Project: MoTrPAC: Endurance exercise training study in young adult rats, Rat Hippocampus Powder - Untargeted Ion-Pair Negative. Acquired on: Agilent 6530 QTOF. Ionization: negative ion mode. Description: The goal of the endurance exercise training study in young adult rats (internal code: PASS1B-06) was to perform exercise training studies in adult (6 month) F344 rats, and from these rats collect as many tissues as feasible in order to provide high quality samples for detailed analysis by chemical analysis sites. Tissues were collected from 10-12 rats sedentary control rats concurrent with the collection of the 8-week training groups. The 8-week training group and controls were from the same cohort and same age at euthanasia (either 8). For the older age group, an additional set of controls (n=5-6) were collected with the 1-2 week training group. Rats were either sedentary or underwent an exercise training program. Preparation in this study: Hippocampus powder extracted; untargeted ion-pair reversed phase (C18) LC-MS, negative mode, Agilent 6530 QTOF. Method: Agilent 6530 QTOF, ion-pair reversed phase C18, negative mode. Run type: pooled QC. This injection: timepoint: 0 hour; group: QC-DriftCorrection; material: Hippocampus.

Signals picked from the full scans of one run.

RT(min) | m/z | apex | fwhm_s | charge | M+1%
2.26 | 534.087 | 1.6e3 | 10 | - | -
2.28 | 605.159 | 1.9e3 | 24 | - | -
2.28 | 470.056 | 1.7e3 | 27 | - | -
2.30 | 216.854 | 1.9e3 | 36 | - | -
2.30 | 552.059 | 1.6e3 | 27 | - | -
2.30 | 628.042 | 1.5e3 | 30 | - | -
2.30 | 556.971 | 1.3e3 | 4 | - | -
2.30 | 610.069 | 1.3e3 | 7 | - | -
2.30 | 634.061 | 1.3e3 | 13 | - | -
2.30 | 423.036 | 1.2e3 | 5 | - | -
2.30 | 458.101 | 1.1e3 | 10 | - | -
2.31 | 370.080 | 1.7e3 | 27 | - | -
2.31 | 152.030 | 1.2e3 | 18 | - | -
2.31 | 781.122 | 1.1e3 | 14 | - | -
2.31 | 616.083 | 1.1e3 | 14 | - | -
2.31 | 464.037 | 9.8e2 | 30 | - | -
2.33 | 424.137 | 3.1e3 | 5 | - | -
2.33 | 376.098 | 1.4e3 | 24 | - | -
2.33 | 588.063 | 1.4e3 | 10 | - | -
2.35 | 447.172 | 2.8e3 | 12 | - | -
2.35 | 289.184 | 2.5e3 | 12 | - | -
2.35 | 600.249 | 2.2e3 | 10 | - | -
2.35 | 529.176 | 1.9e3 | 19 | - | -
2.35 | 212.091 | 1.6e3 | 23 | - | -
2.35 | 288.076 | 1.5e3 | 26 | - | -
2.35 | 583.152 | 1.3e3 | 9 | - | -
2.35 | 677.250 | 1.2e3 | 5 | - | -
2.35 | 599.141 | 1.2e3 | 11 | - | -
2.35 | 484.161 | 1.1e3 | 11 | - | -
2.35 | 518.101 | 1.1e3 | 12 | - | -
2.35 | 687.165 | 1.0e3 | 13 | - | -
2.35 | 696.121 | 1.0e3 | 10 | - | -
2.35 | 802.269 | 1.0e3 | 8 | - | -
2.36 | 365.169 | 3.4e3 | 10 | - | -
2.36 | 589.318 | 3.3e3 | 6 | - | -
2.36 | 359.150 | 3.1e3 | 10 | - | -
2.36 | 594.229 | 3.0e3 | 10 | 1 | 26
2.36 | 130.944 | 3.0e3 | 27 | - | -
2.36 | 430.077 | 2.9e3 | 11 | - | -
2.36 | 442.261 | 2.9e3 | 6 | - | -
2.36 | 459.125 | 2.4e3 | 10 | - | -
2.36 | 536.219 | 2.2e3 | 8 | - | -
2.36 | 541.128 | 2.2e3 | 15 | - | -
2.36 | 647.179 | 1.8e3 | 14 | - | -
2.36 | 565.185 | 1.7e3 | 6 | - | -
2.36 | 524.265 | 1.7e3 | 9 | - | -
2.36 | 689.295 | 1.6e3 | 6 | - | -
2.36 | 701.095 | 1.6e3 | 10 | - | -
2.36 | 778.277 | 1.5e3 | 9 | - | -
2.36 | 742.397 | 1.5e3 | 5 | - | -
2.36 | 432.072 | 1.5e3 | 11 | - | -
2.36 | 855.369 | 1.5e3 | 5 | - | -
2.36 | 564.182 | 1.4e3 | 10 | - | -
2.36 | 377.123 | 1.3e3 | 6 | - | -
2.36 | 708.312 | 1.3e3 | 5 | - | -
2.36 | 417.071 | 1.3e3 | 11 | - | -
2.36 | 517.140 | 1.3e3 | 8 | - | -
2.36 | 569.184 | 1.3e3 | 7 | - | -
2.36 | 682.252 | 1.2e3 | 14 | - | -
2.36 | 610.201 | 1.1e3 | 6 | - | -
2.36 | 659.286 | 1.0e3 | 5 | - | -
2.36 | 744.186 | 1.0e3 | 17 | - | -
2.36 | 784.292 | 1.0e3 | 10 | - | -
2.38 | 430.223 | 4.8e3 | 7 | 1 | 26
2.38 | 518.245 | 4.3e3 | 8 | - | -
2.38 | 441.153 | 3.4e3 | 12 | - | -
2.38 | 696.274 | 3.2e3 | 8 | 1 | 45
2.38 | 130.088 | 3.1e3 | 8 | - | -
2.38 | 402.159 | 2.9e3 | 11 | - | -
2.38 | 714.246 | 2.7e3 | 6 | - | -
2.38 | 558.164 | 2.7e3 | 7 | 1 | 51
2.38 | 671.323 | 2.6e3 | 7 | - | -
2.38 | 702.294 | 2.6e3 | 8 | 1 | 33
2.38 | 567.190 | 2.5e3 | 7 | - | -
2.38 | 530.199 | 2.4e3 | 10 | - | -
2.38 | 665.303 | 2.3e3 | 6 | - | -
2.38 | 555.234 | 2.1e3 | 8 | - | -
2.38 | 595.337 | 2.0e3 | 6 | - | -
2.38 | 117.929 | 2.0e3 | 18 | - | -
2.38 | 412.111 | 1.6e3 | 9 | - | -
2.38 | 454.214 | 1.4e3 | 5 | - | -
2.38 | 809.249 | 1.3e3 | 6 | - | -
2.38 | 725.180 | 1.3e3 | 6 | - | -
2.38 | 543.127 | 1.2e3 | 19 | - | -
2.38 | 452.212 | 1.2e3 | 4 | - | -
2.38 | 534.216 | 1.2e3 | 5 | - | -
2.38 | 683.273 | 1.2e3 | 7 | - | -
2.38 | 873.344 | 1.2e3 | 5 | - | -
2.38 | 836.352 | 1.1e3 | 5 | - | -
2.38 | 611.176 | 1.1e3 | 23 | - | -
2.38 | 753.328 | 1.0e3 | 6 | - | -
2.38 | 1079.940 | 1.0e3 | 9 | - | -
2.38 | 640.166 | 1.0e3 | 8 | - | -
2.38 | 574.095 | 9.9e2 | 16 | - | -
2.40 | 512.226 | 3.8e3 | 8 | 1 | 33
2.40 | 643.172 | 2.8e3 | 10 | 1 | 26
2.40 | 583.299 | 2.7e3 | 6 | 1 | 23
2.40 | 662.187 | 2.5e3 | 10 | - | -
2.40 | 720.267 | 2.1e3 | 7 | - | -
2.40 | 543.199 | 2.0e3 | 8 | - | -
2.40 | 110.025 | 1.8e3 | 12 | - | -
2.40 | 612.203 | 1.8e3 | 9 | - | -
2.40 | 796.250 | 1.8e3 | 9 | - | -
2.40 | 982.998 | 1.7e3 | 15 | - | -
2.40 | 676.233 | 1.6e3 | 16 | - | -
2.40 | 1051.951 | 1.6e3 | 18 | - | -
2.40 | 618.221 | 1.6e3 | 6 | - | -
2.40 | 617.112 | 1.4e3 | 24 | - | -
2.40 | 815.258 | 1.4e3 | 5 | - | -
2.40 | 465.147 | 1.3e3 | 18 | - | -
2.40 | 725.171 | 1.3e3 | 8 | - | -
2.40 | 705.133 | 1.2e3 | 23 | - | -
2.40 | 576.159 | 1.2e3 | 6 | - | -
2.40 | 872.233 | 1.1e3 | 7 | - | -
2.41 | 631.219 | 3.3e3 | 12 | - | -
2.41 | 523.156 | 3.1e3 | 12 | - | -
2.41 | 472.125 | 3.1e3 | 12 | - | -
2.41 | 623.131 | 2.0e3 | 22 | - | -
2.41 | 490.098 | 1.9e3 | 11 | - | -
2.41 | 707.203 | 1.6e3 | 11 | - | -
2.41 | 540.044 | 1.4e3 | 10 | - | -
2.41 | 132.924 | 1.3e3 | 27 | - | -
2.41 | 381.180 | 1.3e3 | 7 | - | -
2.41 | 659.141 | 1.2e3 | 10 | - | -
2.41 | 523.053 | 1.2e3 | 9 | - | -
2.41 | 499.067 | 1.1e3 | 8 | - | -
2.43 | 478.142 | 3.4e3 | 15 | - | -
2.43 | 509.114 | 3.3e3 | 12 | - | -
2.43 | 625.200 | 3.3e3 | 12 | - | -
2.43 | 554.128 | 2.7e3 | 15 | 1 | 38
2.43 | 534.073 | 2.0e3 | 9 | - | -
2.43 | 494.109 | 1.8e3 | 13 | - | -
2.43 | 649.192 | 1.7e3 | 9 | - | -
2.43 | 699.114 | 1.6e3 | 15 | - | -
2.43 | 536.057 | 1.4e3 | 17 | - | -
2.43 | 807.179 | 1.2e3 | 10 | - | -
2.43 | 342.986 | 1.1e3 | 8 | - | -
2.43 | 827.221 | 9.8e2 | 4 | - | -
2.45 | 512.079 | 2.5e3 | 14 | - | -
2.45 | 514.074 | 1.3e3 | 12 | - | -
2.45 | 569.092 | 1.3e3 | 9 | - | -
2.45 | 388.052 | 1.2e3 | 12 | - | -
2.45 | 500.125 | 1.2e3 | 13 | - | -
2.45 | 781.113 | 1.2e3 | 7 | - | -
2.45 | 446.066 | 1.1e3 | 23 | - | -
2.45 | 610.070 | 1.1e3 | 8 | - | -
2.46 | 572.100 | 2.1e3 | 15 | - | -
2.46 | 134.047 | 2.1e3 | 8 | - | -
2.46 | 560.148 | 1.6e3 | 17 | - | -
2.46 | 658.113 | 1.3e3 | 9 | - | -
2.48 | 359.003 | 3.8e3 | 18 | - | -
2.48 | 360.999 | 2.4e3 | 17 | - | -
2.48 | 325.065 | 2.3e3 | 16 | - | -
2.48 | 401.052 | 2.2e3 | 9 | - | -
2.48 | 543.050 | 2.2e3 | 13 | - | -
2.48 | 523.009 | 1.3e3 | 13 | - | -
2.48 | 710.050 | 1.1e3 | 7 | - | -
2.50 | 505.034 | 2.3e3 | 13 | - | -
2.50 | 441.006 | 2.1e3 | 14 | - | -
2.50 | 576.109 | 2.1e3 | 15 | - | -
2.50 | 483.054 | 1.4e3 | 20 | - | -
2.50 | 407.067 | 1.3e3 | 8 | - | -
2.50 | 565.032 | 1.1e3 | 10 | - | -
2.51 | 546.042 | 1.6e3 | 28 | - | -
2.51 | 610.057 | 1.2e3 | 11 | - | -
2.51 | 416.018 | 1.0e3 | 8 | - | -
2.51 | 1079.939 | 1.0e3 | 23 | - | -
2.53 | 498.985 | 1.3e3 | 13 | - | -
2.53 | 652.096 | 1.0e3 | 6 | - | -
2.55 | 423.034 | 2.3e3 | 13 | - | -
2.55 | 516.993 | 1.2e3 | 8 | - | -
2.55 | 143.992 | 1.0e3 | 10 | - | -
2.56 | 638.972 | 2.0e3 | 21 | 1 | 31
2.56 | 528.070 | 1.2e3 | 11 | - | -
2.56 | 658.940 | 1.0e3 | 11 | - | -
2.58 | 217.003 | 2.1e3 | 21 | - | -
2.58 | 632.955 | 1.3e3 | 19 | - | -
2.58 | 720.969 | 1.1e3 | 7 | - | -
2.61 | 538.994 | 1.7e3 | 20 | - | -
2.61 | 616.925 | 1.1e3 | 6 | - | -
2.61 | 562.987 | 1.0e3 | 25 | - | -
2.61 | 422.997 | 1.0e3 | 22 | - | -
2.63 | 558.965 | 1.5e3 | 21 | - | -
2.63 | 600.956 | 1.1e3 | 9 | - | -
2.63 | 587.001 | 9.9e2 | 14 | - | -
2.65 | 463.011 | 2.2e3 | 18 | - | -
2.65 | 480.985 | 1.7e3 | 25 | - | -
2.65 | 299.006 | 1.4e3 | 20 | - | -
2.65 | 574.956 | 1.4e3 | 7 | - | -
2.65 | 656.951 | 1.4e3 | 20 | - | -
2.65 | 614.928 | 1.2e3 | 13 | - | -
2.65 | 674.939 | 1.1e3 | 14 | - | -
2.65 | 482.983 | 1.1e3 | 15 | - | -
2.65 | 634.891 | 1.1e3 | 14 | - | -
2.65 | 732.926 | 1.1e3 | 16 | - | -
2.65 | 816.917 | 9.7e2 | 7 | - | -
2.66 | 732.936 | 1.3e3 | 12 | - | -
2.66 | 374.993 | 1.3e3 | 19 | - | -
2.66 | 662.990 | 1.1e3 | 14 | - | -
2.66 | 640.967 | 1.0e3 | 25 | - | -
2.66 | 714.954 | 1.0e3 | 23 | - | -
2.68 | 456.996 | 1.6e3 | 12 | - | -
2.68 | 545.013 | 1.3e3 | 13 | - | -
2.68 | 476.966 | 1.3e3 | 7 | - | -
2.70 | 456.993 | 1.5e3 | 12 | - | -
2.70 | 680.958 | 1.3e3 | 19 | - | -
2.70 | 505.000 | 1.2e3 | 20 | - | -
2.71 | 556.970 | 2.7e3 | 21 | 1 | 22
2.71 | 620.997 | 1.7e3 | 21 | - | -
2.71 | 516.952 | 1.5e3 | 25 | - | -
2.71 | 720.975 | 1.3e3 | 11 | - | -
2.71 | 576.938 | 1.2e3 | 19 | - | -
2.71 | 574.950 | 1.2e3 | 22 | - | -
2.71 | 532.920 | 1.1e3 | 21 | - | -
2.73 | 381.009 | 1.6e3 | 16 | - | -
2.73 | 478.987 | 9.8e2 | 14 | - | -
2.73 | 982.990 | 9.8e2 | 12 | - | -
2.75 | 598.956 | 1.4e3 | 21 | - | -
2.76 | 580.985 | 1.6e3 | 21 | - | -
2.81 | 474.968 | 1.6e3 | 25 | - | -
2.85 | 234.976 | 1.1e3 | 24 | - | -
3.00 | 129.061 | 1.1e3 | 10 | - | -
3.06 | 217.854 | 1.2e3 | 12 | - | -
3.10 | 1079.940 | 4.8e3 | 7 | 1 | 35
3.10 | 966.000 | 3.0e3 | 4 | - | -
3.10 | 1062.018 | 2.6e3 | 4 | - | -
3.10 | 1035.935 | 1.7e3 | 5 | - | -
3.10 | 1155.978 | 9.8e2 | 12 | - | -
3.13 | 532.925 | 1.2e3 | 5 | - | -
3.15 | 480.985 | 1.3e3 | 14 | - | -
3.15 | 574.955 | 1.0e3 | 13 | - | -
3.16 | 598.958 | 1.2e3 | 30 | - | -
3.16 | 234.976 | 1.1e3 | 32 | - | -
3.21 | 1040.036 | 2.1e3 | 10 | - | -
3.21 | 940.000 | 1.5e3 | 12 | - | -
3.21 | 1033.989 | 1.1e3 | 7 | - | -
3.21 | 381.008 | 1.0e3 | 32 | - | -
3.25 | 580.985 | 1.3e3 | 22 | - | -
3.26 | 498.982 | 1.9e3 | 7 | - | -
3.28 | 159.940 | 1.1e3 | 22 | - | -
3.30 | 516.954 | 1.3e3 | 15 | - | -
3.30 | 574.945 | 1.2e3 | 9 | - | -
3.31 | 474.968 | 1.3e3 | 26 | - | -
3.31 | 616.932 | 1.0e3 | 6 | - | -
3.33 | 216.854 | 2.3e3 | 21 | - | -
3.33 | 638.966 | 1.1e3 | 15 | - | -
3.43 | 158.939 | 4.4e3 | 33 | - | -
3.46 | 574.950 | 1.1e3 | 11 | - | -
3.46 | 516.957 | 1.0e3 | 12 | - | -
3.50 | 217.003 | 1.8e3 | 14 | - | -
3.50 | 102.976 | 1.1e3 | 16 | - | -
3.53 | 118.925 | 1.0e3 | 16 | - | -
3.58 | 436.109 | 1.8e3 | 12 | - | -
3.58 | 535.156 | 1.3e3 | 8 | - | -
3.63 | 267.073 | 1.7e3 | 16 | - | -
3.63 | 516.048 | 1.1e3 | 30 | - | -
3.64 | 415.130 | 1.5e3 | 16 | - | -
3.68 | 216.962 | 2.3e3 | 16 | - | -
3.68 | 165.960 | 1.3e3 | 10 | - | -
3.69 | 100.934 | 3.4e3 | 19 | - | -
3.69 | 617.099 | 1.1e3 | 21 | - | -
3.69 | 228.962 | 1.0e3 | 19 | - | -
3.71 | 346.013 | 1.2e3 | 20 | - | -
3.71 | 1067.047 | 1.1e3 | 23 | - | -
3.73 | 246.973 | 4.6e3 | 16 | 1 | 29
3.73 | 184.972 | 3.8e3 | 20 | - | -
3.73 | 293.099 | 1.4e3 | 9 | - | -
3.74 | 315.081 | 2.9e3 | 29 | - | -
3.74 | 243.977 | 1.8e3 | 17 | - | -
3.74 | 202.982 | 1.3e3 | 15 | - | -
3.76 | 227.961 | 4.1e3 | 17 | - | -
3.78 | 128.036 | 4.8e3 | 10 | - | -
3.78 | 349.019 | 2.2e3 | 18 | - | -
3.78 | 181.977 | 1.6e3 | 15 | - | -
3.78 | 98.025 | 1.2e3 | 13 | - | -
3.81 | 368.000 | 1.7e3 | 21 | 1 | 35
3.81 | 478.100 | 1.1e3 | 16 | - | -
3.84 | 329.992 | 9.7e2 | 9 | - | -
3.86 | 337.063 | 1.4e3 | 31 | - | -
3.88 | 353.028 | 1.5e3 | 32 | - | -
3.89 | 522.064 | 1.5e3 | 11 | 1 | 26
3.93 | 678.064 | 1.3e3 | 15 | - | -
3.94 | 515.046 | 1.6e3 | 12 | - | -
3.94 | 500.082 | 1.1e3 | 19 | - | -
3.96 | 718.019 | 1.2e3 | 12 | 1 | 67
3.98 | 722.028 | 1.4e3 | 9 | 1 | 71
3.98 | 903.020 | 1.1e3 | 5 | 1 | 69
3.98 | 371.001 | 9.8e2 | 19 | - | -
4.01 | 1079.941 | 1.8e3 | 20 | - | -
4.03 | 700.045 | 1.5e3 | 17 | 1 | 50
4.03 | 909.035 | 1.1e3 | 7 | 1 | 82
4.08 | 429.138 | 1.5e3 | 11 | 1 | 25
4.09 | 194.906 | 1.2e3 | 10 | - | -
4.13 | 217.004 | 1.2e3 | 10 | - | -
4.13 | 216.854 | 1.2e3 | 11 | - | -
4.14 | 158.939 | 4.2e3 | 8 | - | -
4.14 | 199.851 | 1.5e3 | 6 | - | -
4.23 | 698.213 | 1.1e3 | 6 | - | -
4.24 | 415.122 | 1.7e3 | 8 | - | -
4.24 | 442.069 | 1.3e3 | 22 | - | -
4.26 | 100.934 | 3.5e3 | 9 | - | -
4.26 | 320.987 | 2.9e3 | 7 | - | -
4.26 | 144.977 | 1.1e3 | 9 | - | -
4.26 | 601.070 | 9.8e2 | 9 | - | -
4.28 | 436.052 | 4.4e3 | 11 | - | -
4.28 | 317.980 | 1.6e3 | 11 | - | -
4.28 | 622.001 | 1.5e3 | 9 | 1 | 34
4.28 | 586.103 | 1.3e3 | 7 | - | -
4.28 | 472.997 | 1.1e3 | 16 | - | -
4.29 | 318.987 | 1.4e3 | 10 | - | -
4.29 | 130.929 | 1.4e3 | 4 | - | -
4.31 | 1053.030 | 1.1e3 | 16 | - | -
4.33 | 125.966 | 3.6e3 | 9 | - | -
4.33 | 165.005 | 1.3e3 | 16 | - | -
4.33 | 88.041 | 1.1e3 | 4 | - | -
4.33 | 133.923 | 1.1e3 | 7 | - | -
4.33 | 303.014 | 1.0e3 | 16 | - | -
4.41 | 498.173 | 2.2e3 | 12 | - | -
4.49 | 365.136 | 2.2e3 | 8 | - | -
4.49 | 216.854 | 1.3e3 | 14 | - | -
4.51 | 234.976 | 1.2e3 | 4 | - | -
4.63 | 199.852 | 1.5e3 | 16 | - | -
4.66 | 442.083 | 1.1e3 | 9 | - | -
4.66 | 662.027 | 9.8e2 | 12 | - | -
4.68 | 351.132 | 1.1e3 | 5 | - | -
4.68 | 427.119 | 1.1e3 | 8 | - | -
4.69 | 1122.957 | 9.9e2 | 29 | - | -
4.71 | 118.926 | 1.5e3 | 21 | - | -
4.71 | 337.025 | 1.2e3 | 8 | - | -
4.71 | 422.037 | 1.0e3 | 11 | - | -
4.71 | 404.064 | 9.9e2 | 9 | - | -
4.73 | 130.944 | 2.4e3 | 11 | - | -
4.73 | 1079.942 | 1.5e3 | 58 | - | -
4.73 | 509.122 | 1.1e3 | 8 | - | -
4.74 | 1037.931 | 2.5e3 | 51 | - | -
4.74 | 102.976 | 2.3e3 | 25 | - | -
4.74 | 159.941 | 1.6e3 | 12 | - | -
4.74 | 322.061 | 1.0e3 | 13 | - | -
4.76 | 141.017 | 1.2e3 | 12 | - | -
4.79 | 1038.933 | 1.2e3 | 33 | - | -
4.81 | 652.177 | 1.5e3 | 13 | - | -
4.88 | 634.152 | 1.4e3 | 12 | - | -
4.89 | 428.027 | 4.2e3 | 14 | 1 | 25
4.89 | 997.187 | 1.7e3 | 7 | - | -
4.89 | 570.106 | 1.2e3 | 16 | - | -
4.89 | 585.074 | 1.2e3 | 14 | - | -
4.89 | 603.041 | 1.2e3 | 18 | - | -
4.91 | 975.206 | 3.0e3 | 11 | 1 | 37
4.93 | 606.038 | 1.5e3 | 18 | 1 | 51
4.93 | 529.924 | 1.2e3 | 29 | - | -
4.94 | 569.104 | 2.8e3 | 15 | - | -
4.94 | 627.016 | 1.6e3 | 9 | - | -
4.94 | 660.055 | 1.2e3 | 20 | - | -
4.96 | 645.089 | 1.8e3 | 15 | - | -
4.96 | 134.895 | 1.2e3 | 24 | - | -
5.04 | 217.003 | 1.4e3 | 19 | - | -
5.16 | 217.003 | 1.2e3 | 16 | - | -
5.16 | 425.080 | 1.1e3 | 8 | - | -
5.22 | 742.147 | 9.8e2 | 7 | - | -
5.24 | 891.113 | 3.1e3 | 7 | 1 | 32
5.24 | 544.980 | 2.2e3 | 11 | 1 | 22
5.24 | 543.019 | 1.5e3 | 13 | - | -
5.24 | 557.986 | 1.3e3 | 17 | - | -
5.24 | 558.988 | 1.2e3 | 13 | - | -
5.26 | 467.034 | 1.7e3 | 10 | - | -
5.27 | 913.095 | 1.1e3 | 8 | - | -
5.32 | 1051.946 | 1.4e3 | 62 | - | -
5.37 | 333.059 | 2.4e3 | 7 | - | -
5.37 | 201.958 | 1.3e3 | 9 | - | -
5.46 | 135.030 | 2.3e3 | 10 | - | -
5.47 | 241.011 | 1.6e3 | 9 | - | -
5.52 | 435.958 | 3.2e3 | 10 | - | -
5.52 | 595.937 | 2.0e3 | 6 | - | -
5.52 | 695.965 | 1.2e3 | 6 | - | -
5.52 | 449.975 | 1.2e3 | 4 | - | -
5.52 | 433.038 | 1.0e3 | 7 | - | -
5.54 | 547.085 | 4.4e3 | 5 | - | -
5.54 | 417.948 | 1.8e3 | 14 | - | -
5.54 | 517.976 | 1.6e3 | 6 | - | -
5.54 | 469.036 | 1.4e3 | 7 | - | -
5.56 | 465.065 | 2.9e3 | 6 | - | -
5.56 | 499.966 | 2.1e3 | 6 | - | -
5.56 | 569.066 | 1.6e3 | 6 | - | -
5.56 | 774.912 | 1.0e3 | 4 | - | -
5.57 | 347.026 | 1.7e3 | 8 | - | -
5.57 | 696.973 | 1.4e3 | 6 | - | -
5.57 | 365.037 | 1.1e3 | 11 | - | -
5.57 | 728.913 | 1.0e3 | 5 | - | -
5.59 | 449.070 | 2.8e3 | 6 | 1 | 29
5.59 | 628.883 | 2.3e3 | 8 | - | -
5.59 | 730.922 | 1.4e3 | 5 | - | -
5.59 | 471.053 | 1.3e3 | 6 | - | -
5.59 | 89.025 | 1.1e3 | 5 | - | -
5.61 | 189.004 | 2.0e3 | 11 | - | -
5.61 | 254.990 | 1.0e3 | 6 | - | -
5.61 | 777.031 | 9.9e2 | 5 | - | -
5.62 | 596.943 | 2.6e3 | 18 | 1 | 57
5.62 | 630.899 | 1.4e3 | 6 | 1 | 41
5.62 | 403.968 | 1.2e3 | 4 | - | -
5.62 | 808.943 | 1.2e3 | 4 | - | -
